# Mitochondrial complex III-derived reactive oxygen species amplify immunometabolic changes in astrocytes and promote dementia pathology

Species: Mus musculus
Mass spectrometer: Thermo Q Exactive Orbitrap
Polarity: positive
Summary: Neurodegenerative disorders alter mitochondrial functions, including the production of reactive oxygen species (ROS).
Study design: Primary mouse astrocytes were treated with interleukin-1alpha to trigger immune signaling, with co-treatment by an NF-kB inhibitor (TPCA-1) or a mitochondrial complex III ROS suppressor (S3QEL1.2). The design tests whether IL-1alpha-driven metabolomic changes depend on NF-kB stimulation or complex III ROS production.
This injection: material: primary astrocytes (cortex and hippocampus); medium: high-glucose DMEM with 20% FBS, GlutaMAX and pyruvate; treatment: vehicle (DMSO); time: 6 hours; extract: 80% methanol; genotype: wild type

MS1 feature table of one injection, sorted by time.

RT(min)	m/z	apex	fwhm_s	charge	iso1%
15.74	581.040	7.4e4	16	-	-
15.74	513.128	7.3e4	21	-	-
15.74	559.269	5.4e4	14	-	-
15.74	225.090	4.2e4	23	-	-
15.74	363.046	4.2e4	24	-	-
15.77	461.292	5.1e4	15	-	-
15.77	512.143	4.7e4	19	-	-
15.77	857.769	4.4e4	11	-	-
15.79	727.146	2.9e5	15	1	32
15.79	102.091	1.0e5	74	-	-
15.79	101.107	9.8e4	21	-	-
15.79	873.250	7.6e4	12	-	-
15.79	250.037	6.4e4	42	-	-
15.79	130.093	6.4e4	15	-	-
15.79	74.023	6.3e4	20	-	-
15.79	857.469	5.9e4	15	-	-
15.79	160.097	4.4e4	212	-	-
15.81	293.218	4.6e5	16	1	13
15.81	413.164	3.6e5	21	-	-
15.81	315.187	3.3e5	20	1	23
15.81	289.053	1.5e5	33	-	-
15.81	327.079	1.3e5	33	-	-
15.81	435.146	1.2e5	23	1	22
15.81	132.090	9.9e4	20	-	-
15.81	533.124	8.1e4	24	-	-
15.81	340.189	8.0e4	19	-	-
15.81	275.207	7.5e4	23	-	-
15.81	603.024	6.2e4	20	-	-
15.81	147.098	5.6e4	15	-	-
15.81	435.133	4.0e4	23	-	-
15.81	158.165	4.0e4	30	-	-
15.81	361.108	4.0e4	29	-	-
15.83	149.119	1.7e5	20	-	-
15.83	320.217	9.4e4	44	-	-
15.83	112.076	8.3e4	26	-	-
15.83	291.112	6.8e4	24	-	-
15.83	147.090	6.7e4	14	-	-
15.83	85.084	5.7e4	23	-	-
15.83	779.699	4.7e4	10	-	-
15.83	535.111	3.9e4	19	-	-
15.85	511.139	1.5e5	24	-	-
15.85	146.165	1.2e5	55	-	-
15.85	387.030	8.2e4	34	-	-
15.85	147.124	7.7e4	24	-	-
15.85	131.083	6.5e4	23	-	-
15.85	147.160	5.7e4	11	-	-
15.85	119.083	4.2e4	102	-	-
15.87	191.076	2.5e5	28	-	-
15.87	414.166	8.4e4	20	-	-
15.87	124.076	5.2e4	355	-	-
15.87	317.184	4.2e4	18	-	-
15.89	142.123	2.0e5	418	-	-
15.89	251.085	1.7e5	35	-	-
15.91	267.058	3.4e5	35	-	-
15.91	365.035	2.0e5	38	-	-
15.91	463.012	1.2e5	40	-	-
15.91	269.056	5.0e4	33	-	-
15.93	122.096	1.3e5	361	-	-
15.93	104.082	6.7e4	54	-	-
15.93	329.068	4.4e4	38	-	-
15.95	289.040	1.1e5	38	-	-
15.95	151.086	4.6e4	363	-	-
16.00	175.109	2.9e5	24	-	-
16.00	135.055	4.6e4	232	-	-
16.04	136.021	4.1e4	243	-	-
16.08	215.157	5.1e4	101	-	-
16.12	70.065	1.4e5	13	-	-
16.12	343.193	5.7e4	23	-	-
16.14	175.146	4.9e4	29	-	-
16.16	175.105	1.2e5	25	-	-
16.16	168.123	4.9e4	307	-	-
16.19	118.082	5.4e4	45	-	-
16.21	327.008	7.1e4	367	-	-
16.21	292.197	5.9e4	15	-	-
16.21	441.170	5.3e4	19	-	-
16.21	259.106	4.6e4	16	-	-
16.21	165.137	4.1e4	264	-	-
16.23	175.129	3.2e5	26	-	-
16.23	175.133	1.3e5	24	-	-
16.23	175.143	5.7e4	10	-	-
16.23	373.321	5.7e4	87	-	-
16.25	349.230	3.1e5	16	1	14
16.25	70.065	1.8e5	10	-	-
16.25	393.041	1.7e5	29	-	-
16.25	371.212	1.4e5	18	-	-
16.25	371.199	7.2e4	18	-	-
16.27	317.059	1.4e5	26	-	-
16.27	295.065	1.4e5	28	-	-
16.27	298.135	1.1e5	25	-	-
16.27	167.055	8.7e4	167	-	-
16.27	253.096	7.0e4	29	-	-
16.27	469.190	6.1e4	13	-	-
16.27	195.122	5.1e4	361	-	-
16.27	142.050	5.0e4	105	-	-
16.29	386.206	2.0e5	25	-	-
16.29	491.018	7.6e4	29	-	-
16.29	203.183	5.6e4	363	-	-
16.29	149.023	5.0e4	124	-	-
16.29	415.036	4.9e4	24	-	-
16.29	73.063	4.3e4	28	-	-
